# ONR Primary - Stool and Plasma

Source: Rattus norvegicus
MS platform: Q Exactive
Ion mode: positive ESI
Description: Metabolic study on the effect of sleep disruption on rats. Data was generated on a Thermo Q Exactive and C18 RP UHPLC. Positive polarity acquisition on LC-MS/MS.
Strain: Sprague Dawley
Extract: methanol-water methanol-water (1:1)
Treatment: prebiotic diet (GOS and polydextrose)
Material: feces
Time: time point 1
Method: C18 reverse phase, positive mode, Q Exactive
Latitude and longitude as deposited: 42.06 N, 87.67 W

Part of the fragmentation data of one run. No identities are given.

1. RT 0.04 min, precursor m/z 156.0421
72.938[35],73.874[2],74.097[14],90.948[14],108.958[3],113.964[51],114.966[2],115.964[6],126.956[3],130.063[15],131.974[33],132.959[3],132.976[2],142.967[2],156.042[100]

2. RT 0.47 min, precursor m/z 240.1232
55.055[15],70.066[18],72.082[16],84.045[9],84.081[58],101.060[28],112.076[15],126.092[20],129.102[9],130.086[19],136.076[11],140.034[100],140.071[10],167.070[26],204.102[12],222.112[16],223.144[14],240.122[60]

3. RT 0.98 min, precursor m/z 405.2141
65.042[6],70.066[10],72.082[6],74.061[6],84.081[23],86.097[9],129.103[7],130.087[10],215.138[11],405.211[100]

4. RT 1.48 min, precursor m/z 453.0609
70.066[4],78.106[4],84.081[4],86.097[3],95.938[4],140.069[4],162.055[5],191.875[4],212.863[4],238.039[18],256.050[13],264.018[46],282.029[100],300.039[6],324.724[4],351.741[4],453.060[23]

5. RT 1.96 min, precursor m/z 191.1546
84.082[2],91.055[2],146.060[83],163.058[5],191.154[100]

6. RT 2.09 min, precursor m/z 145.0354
84.960[10],85.029[7],86.097[2],97.008[10],102.971[2],118.065[3],121.966[3],122.020[100],145.035[3]

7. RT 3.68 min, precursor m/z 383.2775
70.066[4],84.081[6],86.097[9],147.044[3],353.735[3],383.277[100]

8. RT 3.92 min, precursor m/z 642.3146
79.942[6],86.097[11],120.081[6],120.140[4],214.084[6],257.128[6],642.315[100]

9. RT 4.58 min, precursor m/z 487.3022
56.016[4],86.097[12],93.071[5],95.086[6],107.086[6],116.070[5],119.086[5],147.117[5],149.096[13],159.117[13],161.133[7],173.132[7],232.935[5],447.243[15],465.253[14],469.295[7],487.301[100]

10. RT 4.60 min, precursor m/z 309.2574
81.070[6],95.086[9],107.086[5],109.101[6],121.101[3],123.117[4],131.086[4],147.117[9],149.132[6],159.116[11],161.132[10],173.133[5],177.054[6],187.147[6],199.148[11],201.165[7],213.164[7],309.257[100]

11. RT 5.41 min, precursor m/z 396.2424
55.066[3],55.910[3],149.133[3],175.149[5],255.128[4],319.194[14],325.189[3],330.065[4],337.205[27],355.215[55],356.218[8],373.227[100],374.229[6],396.242[9]

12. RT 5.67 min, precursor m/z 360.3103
81.070[99],95.086[100],96.089[60],109.102[49],110.105[71],121.102[55],122.105[69],133.101[48],135.117[71],136.120[63],147.117[56],148.120[86],149.133[52],150.136[51],162.136[71],164.151[52],176.151[80],216.183[59]

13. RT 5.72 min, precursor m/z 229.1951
81.070[10],93.070[7],95.086[11],105.070[7],107.086[10],109.102[5],116.071[6],119.086[5],121.101[9],131.086[6],133.101[10],135.117[10],147.117[11],149.132[5],159.117[8],173.132[12],187.148[8],229.195[100]

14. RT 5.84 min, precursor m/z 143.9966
56.966[12],62.930[4],65.881[3],70.013[4],79.018[42],84.960[100],88.024[49],97.008[6],97.029[4],102.971[26],116.002[5],120.024[5],120.981[13],121.966[28],122.019[77],126.055[4],134.012[9],143.997[4]

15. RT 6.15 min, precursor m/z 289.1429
83.068[4],90.977[36],108.913[4],220.934[7],233.080[100],234.085[6],289.144[50]

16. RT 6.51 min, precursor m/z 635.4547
243.089[3],319.194[30],320.197[2],337.205[96],338.208[7],355.215[100],356.219[9],378.232[8],635.455[3]

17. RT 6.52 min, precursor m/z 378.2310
80.949[3],243.090[8],261.100[4],319.194[39],320.198[5],337.205[100],338.207[10],355.216[67],356.219[8],360.222[3],373.228[3],378.232[5]

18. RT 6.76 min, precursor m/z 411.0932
60.018[5],60.937[6],81.070[7],95.086[7],109.102[9],149.096[16],243.188[6],316.656[6],359.344[7],387.223[8],411.094[100]

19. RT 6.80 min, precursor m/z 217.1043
52.962[6],80.028[5],80.949[11],90.933[7],157.026[12],217.105[100]

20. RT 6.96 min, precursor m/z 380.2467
80.949[5],123.044[4],243.049[4],260.062[3],321.209[28],339.182[5],339.221[100],340.225[12],357.191[6],357.231[43],358.240[4],375.243[8],380.249[9]

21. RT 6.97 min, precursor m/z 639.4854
57.999[4],65.041[5],86.097[5],90.890[5],161.955[6],197.951[5],216.812[5],229.045[6],321.210[28],339.220[100],340.223[9],357.231[65],639.484[15]

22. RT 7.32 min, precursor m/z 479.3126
61.003[2],110.047[3],327.189[8],395.256[12],479.309[100]

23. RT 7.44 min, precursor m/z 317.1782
56.966[5],73.025[5],228.222[5],317.176[100]

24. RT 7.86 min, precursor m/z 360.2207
52.938[3],56.965[3],73.040[3],179.035[3],192.972[4],288.030[4],319.194[58],320.197[6],337.205[100],338.209[11],360.221[8]

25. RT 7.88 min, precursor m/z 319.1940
56.966[12],91.024[8],141.844[9],151.898[9],196.224[10],242.736[10],319.194[100]

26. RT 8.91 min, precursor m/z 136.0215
83.014[3],84.005[3],91.055[4],95.061[6],107.086[5],109.076[10],113.917[3],116.075[4],123.150[3],136.022[100]

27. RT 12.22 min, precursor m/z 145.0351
62.930[3],84.960[15],97.008[8],102.971[4],121.966[12],122.019[100],140.030[2],145.035[5]
